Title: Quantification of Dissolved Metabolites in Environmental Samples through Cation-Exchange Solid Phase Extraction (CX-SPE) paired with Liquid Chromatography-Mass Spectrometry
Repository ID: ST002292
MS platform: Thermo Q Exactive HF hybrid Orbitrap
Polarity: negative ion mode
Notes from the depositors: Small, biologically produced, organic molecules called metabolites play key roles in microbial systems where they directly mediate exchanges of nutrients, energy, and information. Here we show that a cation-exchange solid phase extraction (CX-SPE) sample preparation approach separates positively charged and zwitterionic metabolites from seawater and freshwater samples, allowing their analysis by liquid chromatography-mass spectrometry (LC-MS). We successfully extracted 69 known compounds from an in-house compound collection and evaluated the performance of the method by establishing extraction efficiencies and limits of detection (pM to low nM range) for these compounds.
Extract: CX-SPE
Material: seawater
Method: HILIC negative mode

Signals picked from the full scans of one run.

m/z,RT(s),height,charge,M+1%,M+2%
140.046,70,5.2e4,-,-,-
93.017,70,4.5e4,-,-,-
116.933,71,1.9e5,-,-,-
216.089,71,1.1e5,-,-,-
176.082,71,6.1e4,-,-,-
155.035,71,4.8e4,-,-,-
241.085,71,4.7e4,-,-,-
93.008,72,2.6e5,-,-,-
123.067,72,2.4e5,-,-,-
210.078,72,1.4e5,-,-,-
183.067,72,1.4e5,-,-,-
151.062,72,9.7e4,-,-,-
187.097,72,6.1e4,-,-,-
241.218,72,5.4e4,-,-,-
205.050,72,4.9e4,-,-,-
208.043,72,4.9e4,-,-,-
197.083,72,4.3e4,-,-,-
182.047,72,4.0e4,-,-,-
113.023,72,3.9e4,-,-,-
215.093,72,3.5e4,-,-,-
166.957,73,6.7e4,-,-,-
139.937,73,4.1e4,-,-,-
61.001,74,2.6e5,-,-,-
420.171,74,4.8e4,-,-,-
132.867,76,9.9e4,-,-,-
173.957,76,3.9e4,-,-,-
173.083,77,2.0e5,-,-,-
162.078,77,1.7e5,-,-,-
134.071,77,1.6e5,-,-,-
227.252,77,5.0e4,-,-,-
164.046,77,4.9e4,-,-,-
117.045,77,4.1e4,-,-,-
147.056,77,4.0e4,-,-,-
121.059,78,4.5e4,-,-,-
237.089,78,4.4e4,-,-,-
285.271,78,3.6e4,-,-,-
164.035,79,5.6e4,-,-,-
248.054,80,1.2e5,-,-,-
434.107,80,6.4e4,-,-,-
99.044,80,5.0e4,-,-,-
265.148,81,1.2e5,-,-,-
277.145,81,1.1e5,-,-,-
298.943,81,6.4e4,-,-,-
93.017,81,4.1e4,-,-,-
129.030,81,3.9e4,-,-,-
265.158,82,5.0e4,-,-,-
225.077,82,4.5e4,-,-,-
112.014,83,4.5e4,-,-,-
252.088,83,1.2e5,-,-,-
119.024,83,8.1e4,-,-,-
174.067,83,5.7e4,-,-,-
379.069,83,5.3e4,-,-,-
201.089,83,4.8e4,-,-,-
393.081,83,4.5e4,-,-,-
252.100,83,3.9e4,-,-,-
186.078,84,2.7e5,-,-,-
175.062,84,2.2e5,-,-,-
135.067,84,1.8e5,-,-,-
165.040,84,1.3e5,-,-,-
119.060,84,1.2e5,-,-,-
190.073,84,1.1e5,-,-,-
253.083,84,1.0e5,-,-,-
200.094,84,1.0e5,-,-,-
421.112,84,9.3e4,-,-,-
210.078,84,9.1e4,-,-,-
191.094,84,8.4e4,-,-,-
225.089,84,8.3e4,-,-,-
140.071,84,7.9e4,-,-,-
134.059,84,7.8e4,-,-,-
251.096,84,7.7e4,-,-,-
188.057,84,7.4e4,-,-,-
148.062,84,7.2e4,-,-,-
195.139,84,7.0e4,-,-,-
142.040,84,6.7e4,-,-,-
204.089,84,6.5e4,-,-,-
228.089,84,6.3e4,-,-,-
147.030,84,6.2e4,-,-,-
209.085,84,4.8e4,-,-,-
242.005,84,4.8e4,-,-,-
227.243,84,4.7e4,-,-,-
193.073,84,4.5e4,-,-,-
176.094,84,4.4e4,-,-,-
236.093,84,4.0e4,-,-,-
223.029,84,3.9e4,-,-,-
176.057,84,3.5e4,-,-,-
223.074,84,3.5e4,-,-,-
136.891,84,3.5e4,-,-,-
227.202,85,2.3e5,-,-,-
67.029,85,1.5e5,-,-,-
239.129,85,1.2e5,-,-,-
174.078,85,1.1e5,-,-,-
160.062,85,1.1e5,-,-,-
76.987,85,1.1e5,-,-,-
104.024,85,1.0e5,-,-,-
109.051,85,9.6e4,-,-,-
297.153,85,8.8e4,-,-,-
221.154,85,6.9e4,-,-,-
137.046,85,6.8e4,-,-,-
236.105,85,6.6e4,-,-,-
135.030,85,6.4e4,-,-,-
230.105,85,5.6e4,-,-,-
138.030,85,5.6e4,-,-,-
176.082,85,5.2e4,-,-,-
171.102,85,4.8e4,-,-,-
140.046,85,4.8e4,-,-,-
242.105,85,4.2e4,-,-,-
191.057,85,3.9e4,-,-,-
178.062,85,3.9e4,-,-,-
309.172,85,3.5e4,-,-,-
168.989,86,1.1e5,-,-,-
213.186,86,6.6e4,-,-,-
212.979,86,6.3e4,-,-,-
288.019,86,4.7e4,-,-,-
200.057,86,4.6e4,-,-,-
147.019,86,4.1e4,-,-,-
300.088,86,3.8e4,-,-,-
302.043,86,3.8e4,-,-,-
183.004,86,3.7e4,-,-,-
241.145,86,3.6e4,-,-,-
135.044,86,3.5e4,-,-,-
224.056,87,1.6e5,-,-,-
281.119,87,1.3e5,-,-,-
169.061,87,8.2e4,-,-,-
98.035,87,7.0e4,-,-,-
247.098,87,6.7e4,-,-,-
247.061,87,5.8e4,-,-,-
61.027,87,5.5e4,-,-,-
295.098,87,5.3e4,-,-,-
93.045,87,5.0e4,-,-,-
254.104,87,4.5e4,-,-,-
351.037,87,4.5e4,-,-,-
117.055,87,3.8e4,-,-,-
211.036,88,1.9e5,-,-,-
227.165,88,5.9e4,-,-,-
299.129,88,4.5e4,-,-,-
181.038,88,3.9e4,-,-,-
224.093,89,1.3e5,-,-,-
237.092,89,1.0e5,-,-,-
252.063,89,7.5e4,-,-,-
301.145,89,5.6e4,-,-,-
275.093,89,5.2e4,-,-,-
315.124,89,4.2e4,-,-,-
275.129,89,3.9e4,-,-,-
187.133,90,2.7e5,-,-,-
278.119,90,1.1e5,-,-,-
196.025,90,7.9e4,-,-,-
241.054,90,6.1e4,-,-,-
281.151,91,1.7e5,-,-,-
287.129,91,8.9e4,-,-,-
134.864,91,6.8e4,-,-,-
84.027,91,5.3e4,-,-,-
253.145,92,1.6e5,-,-,-
77.968,92,1.4e5,-,-,-
210.023,92,1.4e5,-,-,-
301.054,92,1.1e5,-,-,-
215.082,92,9.9e4,-,-,-
213.149,95,2.6e5,-,-,-
197.020,95,2.5e5,-,-,-
211.067,95,2.4e5,-,-,-
87.008,95,2.3e5,-,-,-
78.966,95,1.6e5,-,-,-
121.040,96,2.6e5,-,-,-
96.008,96,2.2e5,-,-,-
256.086,96,1.9e5,-,-,-
91.980,96,1.9e5,-,-,-
168.058,96,1.4e5,-,-,-
61.027,96,1.3e5,-,-,-
182.009,97,2.7e5,-,-,-
238.108,97,2.6e5,-,-,-
250.037,97,2.5e5,-,-,-
162.067,97,2.4e5,-,-,-
325.185,97,2.1e5,-,-,-
146.035,97,2.1e5,-,-,-
339.201,97,1.4e5,-,-,-
63.961,97,1.3e5,-,-,-
355.098,97,2.4e5,-,-,-
146.097,97,2.3e5,-,-,-
235.122,97,1.9e5,-,-,-
212.303,97,1.8e5,-,-,-
119.034,97,1.3e5,-,-,-
239.140,98,2.4e5,-,-,-
84.008,98,1.6e5,-,-,-
113.035,98,1.4e5,-,-,-
172.062,99,2.6e5,-,-,-
227.229,99,1.9e5,-,-,-
173.046,99,1.6e5,-,-,-
225.089,100,2.2e5,-,-,-
190.073,100,1.9e5,-,-,-
381.204,100,1.8e5,-,-,-
138.019,100,1.6e5,-,-,-
165.077,100,1.3e5,-,-,-
311.169,101,2.6e5,-,-,-
216.076,101,2.2e5,-,-,-
167.053,101,1.9e5,-,-,-
179.034,101,1.6e5,-,-,-
187.133,101,1.6e5,-,-,-
144.056,102,2.5e5,-,-,-
160.062,102,1.5e5,-,-,-
149.009,102,1.3e5,-,-,-
146.071,103,2.7e5,-,-,-
161.083,103,2.1e5,-,-,-
89.013,103,1.9e5,-,-,-
135.055,103,1.7e5,-,-,-
244.029,103,1.5e5,-,-,-
210.078,103,1.5e5,-,-,-
127.050,103,1.1e5,-,-,-
111.019,103,1.1e5,-,-,-
98.035,103,1.0e5,-,-,-
108.039,103,9.2e4,-,-,-
207.081,104,2.2e5,-,-,-
99.019,104,2.1e5,-,-,-
67.029,104,2.1e5,-,-,-
202.073,104,1.9e5,-,-,-
97.040,104,1.9e5,-,-,-
79.029,104,1.0e5,-,-,-
339.200,104,1.0e5,-,-,-
142.040,104,9.9e4,-,-,-
164.082,104,8.4e4,-,-,-
116.933,105,2.4e5,-,-,-
69.008,105,2.0e5,-,-,-
206.163,105,9.7e4,-,-,-
167.107,105,9.2e4,-,-,-
91.039,105,8.8e4,-,-,-
228.160,105,5.9e4,-,-,-
155.107,106,1.5e5,-,-,-
168.102,106,1.3e5,-,-,-
201.113,107,2.6e5,-,-,-
205.087,107,1.8e5,-,-,-
180.030,107,1.1e5,-,-,-
196.065,107,1.0e5,-,-,-
112.998,107,1.0e5,-,-,-
212.986,107,7.4e4,-,-,-
233.155,107,5.7e4,-,-,-
201.981,108,2.6e5,-,-,-
165.019,108,1.1e5,-,-,-
99.044,108,7.4e4,-,-,-
177.055,108,5.3e4,-,-,-
96.969,108,5.2e4,-,-,-
108.019,109,2.8e5,-,-,-
225.023,109,1.6e5,-,-,-
216.089,109,1.5e5,-,-,-
94.029,109,1.2e5,-,-,-
94.040,109,1.1e5,-,-,-
158.047,109,1.1e5,-,-,-
204.088,109,1.1e5,-,-,-
197.082,109,1.1e5,-,-,-
84.044,109,7.2e4,-,-,-
151.039,109,6.8e4,-,-,-
162.959,109,5.9e4,-,-,-
131.043,109,5.4e4,-,-,-
78.918,109,5.3e4,-,-,-
226.010,109,4.3e4,-,-,-
88.003,109,3.7e4,-,-,-
61.017,109,1.4e5,-,-,-
118.029,109,1.2e5,-,-,-
127.014,109,8.3e4,-,-,-
193.087,109,6.0e4,-,-,-
247.061,109,4.0e4,-,-,-
239.035,110,1.5e5,-,-,-
187.039,110,1.3e5,-,-,-
145.123,110,1.2e5,-,-,-
196.024,110,1.1e5,-,-,-
199.134,110,7.5e4,-,-,-
227.038,110,4.7e4,-,-,-
185.027,111,2.0e5,-,-,-
234.965,111,1.9e5,-,-,-
107.049,111,7.6e4,-,-,-
214.145,111,7.3e4,-,-,-
229.976,111,4.6e4,-,-,-
207.012,112,7.2e4,-,-,-
185.064,113,2.0e5,-,-,-
182.046,113,1.0e5,-,-,-
170.027,113,1.0e5,-,-,-
100.003,113,5.7e4,-,-,-
225.077,113,5.6e4,-,-,-
123.044,113,5.1e4,-,-,-
231.008,113,4.4e4,-,-,-
139.112,113,4.3e4,-,-,-
215.093,114,8.7e4,-,-,-
227.223,114,6.4e4,-,-,-
135.030,114,6.1e4,-,-,-
189.030,114,4.3e4,-,-,-
285.271,114,4.3e4,-,-,-
84.027,114,4.2e4,-,-,-
265.157,114,4.1e4,-,-,-
115.050,114,3.7e4,-,-,-
393.010,114,3.6e4,-,-,-
170.046,114,3.5e4,-,-,-
183.012,115,1.9e5,-,-,-
191.071,115,1.5e5,-,-,-
165.030,115,6.7e4,-,-,-
174.067,115,5.0e4,-,-,-
152.046,115,4.9e4,-,-,-
115.029,115,3.7e4,-,-,-
200.986,116,1.8e5,-,-,-
188.035,116,7.3e4,-,-,-
139.021,117,2.1e5,-,-,-
175.097,117,1.5e5,-,-,-
154.087,118,1.6e5,-,-,-
146.024,118,1.5e5,-,-,-
170.081,118,7.0e4,-,-,-
61.004,118,6.0e4,-,-,-
379.139,118,4.3e4,-,-,-
109.941,118,3.5e4,-,-,-
148.070,119,2.4e5,-,-,-
193.050,119,1.8e5,-,-,-
296.142,119,1.1e5,-,-,-
61.017,119,8.6e4,-,-,-
111.044,119,6.9e4,-,-,-
120.045,119,6.5e4,-,-,-
157.011,119,5.7e4,-,-,-
269.103,119,5.0e4,-,-,-
111.008,119,4.1e4,-,-,-
141.091,120,1.1e5,-,-,-
61.027,120,9.7e4,-,-,-
227.218,120,9.3e4,-,-,-
283.985,120,8.4e4,-,-,-
169.833,120,7.7e4,-,-,-
61.004,120,6.3e4,-,-,-
129.030,120,4.5e4,-,-,-
155.988,121,2.7e5,-,-,-
421.004,121,1.4e5,-,-,-
372.973,121,1.4e5,-,-,-
306.086,121,1.0e5,-,-,-
260.982,121,8.2e4,-,-,-
388.051,121,8.0e4,-,-,-
189.113,121,7.4e4,-,-,-
92.026,121,6.7e4,-,-,-
306.076,121,6.5e4,-,-,-
328.156,121,5.1e4,-,-,-
171.831,121,5.1e4,-,-,-
101.035,121,4.3e4,-,-,-
410.095,122,2.4e5,-,-,-
129.055,122,1.9e5,-,-,-
239.140,122,1.4e5,-,-,-
251.969,122,1.3e5,-,-,-
117.928,122,4.8e4,-,-,-
200.057,122,4.5e4,-,-,-
176.082,122,4.0e4,-,-,-
113.096,123,7.0e4,-,-,-
187.097,124,2.5e5,-,-,-
153.006,124,6.8e4,-,-,-
167.836,124,6.3e4,-,-,-
252.967,124,6.3e4,-,-,-
150.049,124,6.3e4,-,-,-
150.001,124,4.5e4,-,-,-
193.017,125,2.2e5,-,-,-
182.012,125,1.9e5,-,-,-
112.039,125,8.1e4,-,-,-
171.012,126,1.6e5,-,-,-
167.053,126,1.2e5,-,-,-
186.113,126,1.1e5,-,-,-
204.066,126,1.0e5,-,-,-
172.991,126,8.7e4,-,-,-
108.021,126,8.5e4,-,-,-
229.018,126,7.3e4,-,-,-
181.025,126,5.6e4,-,-,-
226.010,126,2.5e5,-,-,-
227.093,126,1.1e5,-,-,-
217.017,126,9.2e4,-,-,-
181.991,126,6.4e4,-,-,-
160.076,126,5.1e4,-,-,-
196.007,128,1.5e5,-,-,-
110.024,128,1.4e5,-,-,-
165.963,128,1.2e5,-,-,-
214.145,128,9.9e4,-,-,-
168.102,128,6.5e4,-,-,-
107.049,128,5.8e4,-,-,-
125.899,128,4.5e4,-,-,-
265.157,128,4.2e4,-,-,-
185.990,128,2.1e5,-,-,-
163.039,128,1.6e5,-,-,-
203.092,128,1.2e5,-,-,-
133.065,128,9.0e4,-,-,-
269.969,128,5.5e4,-,-,-
336.402,128,5.1e4,-,-,-
151.051,128,3.7e4,-,-,-
419.186,128,3.6e4,-,-,-
269.249,128,3.5e4,-,-,-
473.283,129,8.4e4,-,-,-
115.003,129,7.0e4,-,-,-
396.080,129,6.8e4,-,-,-
174.067,129,3.5e4,-,-,-
213.023,130,2.3e5,-,-,-
135.091,130,1.3e5,-,-,-
136.016,130,1.2e5,-,-,-
358.957,130,6.8e4,-,-,-
218.050,130,6.7e4,-,-,-
271.192,130,6.7e4,-,-,-
241.218,130,5.0e4,-,-,-
189.089,130,3.5e4,-,-,-
149.024,131,2.5e5,1,14,-
211.007,131,1.3e5,-,-,-
151.092,131,1.2e5,-,-,-
100.960,131,8.2e4,-,-,-
177.055,131,7.8e4,-,-,-
233.012,131,7.0e4,-,-,-
98.955,131,6.9e4,-,-,-
120.045,131,4.1e4,-,-,-
166.093,131,3.7e4,-,-,-
